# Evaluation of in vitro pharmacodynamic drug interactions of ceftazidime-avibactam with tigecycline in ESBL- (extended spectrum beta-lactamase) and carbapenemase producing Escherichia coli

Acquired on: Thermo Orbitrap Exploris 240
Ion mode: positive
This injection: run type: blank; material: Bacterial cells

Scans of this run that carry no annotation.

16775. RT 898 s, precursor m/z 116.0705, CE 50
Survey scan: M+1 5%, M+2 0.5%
dominant	70.065
minor	116.070

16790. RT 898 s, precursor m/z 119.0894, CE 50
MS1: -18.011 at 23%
dominant	73.084
major	40.534, 55.644, 56.050, 74.060, 76.611, 87.486, 88.241

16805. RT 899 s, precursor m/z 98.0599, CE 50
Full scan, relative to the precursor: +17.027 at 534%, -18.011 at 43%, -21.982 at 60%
dominant	70.065, 98.060

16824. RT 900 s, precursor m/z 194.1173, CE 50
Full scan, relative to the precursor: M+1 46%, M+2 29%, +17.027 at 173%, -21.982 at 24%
dominant	135.045
major	107.049, 121.860, 194.119

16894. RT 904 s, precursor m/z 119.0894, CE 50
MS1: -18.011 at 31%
dominant	73.084
major	42.063, 91.054, 119.090

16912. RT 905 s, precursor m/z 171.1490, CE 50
dominant	46.065, 72.044
major	60.088, 83.101, 89.071, 171.151

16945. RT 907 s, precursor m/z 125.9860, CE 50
dominant	84.960, 98.060
major	70.065, 72.033, 73.101, 99.106

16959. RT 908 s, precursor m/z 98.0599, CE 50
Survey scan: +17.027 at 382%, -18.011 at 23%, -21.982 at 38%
dominant	70.065
major	98.060

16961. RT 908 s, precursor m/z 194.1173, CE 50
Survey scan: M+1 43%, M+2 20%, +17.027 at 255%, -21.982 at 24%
dominant	135.044
major	65.932, 70.996, 80.891, 107.049, 166.949, 188.861

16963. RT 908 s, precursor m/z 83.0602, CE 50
dominant	83.060
minor	42.034

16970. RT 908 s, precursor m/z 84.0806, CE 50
dominant	84.081
minor	56.049

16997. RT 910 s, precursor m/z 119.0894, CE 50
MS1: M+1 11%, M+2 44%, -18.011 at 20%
dominant	73.084, 116.978
major	43.702

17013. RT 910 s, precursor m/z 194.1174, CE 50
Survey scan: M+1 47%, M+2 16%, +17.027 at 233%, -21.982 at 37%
dominant	70.065
major	84.044, 89.913, 98.060

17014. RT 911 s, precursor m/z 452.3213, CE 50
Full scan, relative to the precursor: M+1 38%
dominant	89.059, 155.070
major	261.181, 261.877

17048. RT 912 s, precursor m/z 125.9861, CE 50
dominant	70.065, 84.960, 98.060

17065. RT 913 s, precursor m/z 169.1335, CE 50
dominant	46.383, 53.704, 53.738, 82.761, 116.870

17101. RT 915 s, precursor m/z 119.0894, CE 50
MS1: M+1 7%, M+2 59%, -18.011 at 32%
dominant	73.084
major	56.732, 62.958, 68.819, 75.236

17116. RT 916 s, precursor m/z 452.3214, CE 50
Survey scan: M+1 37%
dominant	228.404
major	81.314, 89.060, 228.435, 281.466
minor	58.754, 90.853, 108.858, 269.014

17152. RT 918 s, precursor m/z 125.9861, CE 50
dominant	70.065, 84.960
major	65.055

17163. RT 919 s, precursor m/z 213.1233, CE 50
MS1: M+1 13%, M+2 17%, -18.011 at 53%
dominant	58.065, 72.081
major	86.096, 100.040, 213.126

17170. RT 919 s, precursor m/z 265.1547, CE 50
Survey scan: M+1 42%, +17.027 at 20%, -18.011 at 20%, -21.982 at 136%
dominant	120.081, 228.410
major	64.296, 72.081
minor	53.187, 91.502, 124.609, 151.639

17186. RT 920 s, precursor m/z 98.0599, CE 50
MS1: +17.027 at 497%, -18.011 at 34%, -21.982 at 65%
dominant	70.065
minor	98.061

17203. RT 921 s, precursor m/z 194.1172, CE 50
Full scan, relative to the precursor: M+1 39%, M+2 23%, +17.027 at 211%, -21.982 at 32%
dominant	135.044
major	58.065, 65.899, 148.113

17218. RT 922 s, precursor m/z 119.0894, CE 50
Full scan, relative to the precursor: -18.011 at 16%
dominant	73.084
major	63.695, 93.834
minor	44.648, 63.825, 65.521, 110.472, 111.075

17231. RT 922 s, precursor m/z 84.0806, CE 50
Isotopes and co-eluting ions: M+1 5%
dominant	84.081
minor	56.049

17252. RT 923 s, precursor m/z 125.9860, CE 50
dominant	70.065, 84.960
major	60.948, 109.075

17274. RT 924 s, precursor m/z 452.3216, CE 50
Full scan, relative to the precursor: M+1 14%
dominant	228.418
minor	52.816, 57.105, 65.743, 84.297, 86.044, 86.423, 95.645, 197.920, 250.357, 256.661, 342.559

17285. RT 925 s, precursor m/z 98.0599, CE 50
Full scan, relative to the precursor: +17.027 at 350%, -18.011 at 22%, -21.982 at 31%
dominant	70.065
major	98.060

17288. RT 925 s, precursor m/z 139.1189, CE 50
dominant	92.110, 139.122
major	70.065, 86.092

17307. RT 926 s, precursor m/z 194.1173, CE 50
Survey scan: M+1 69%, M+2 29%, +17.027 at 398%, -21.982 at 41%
dominant	135.044
major	62.948, 76.998, 107.049, 121.003, 148.112, 182.791, 184.786, 194.117
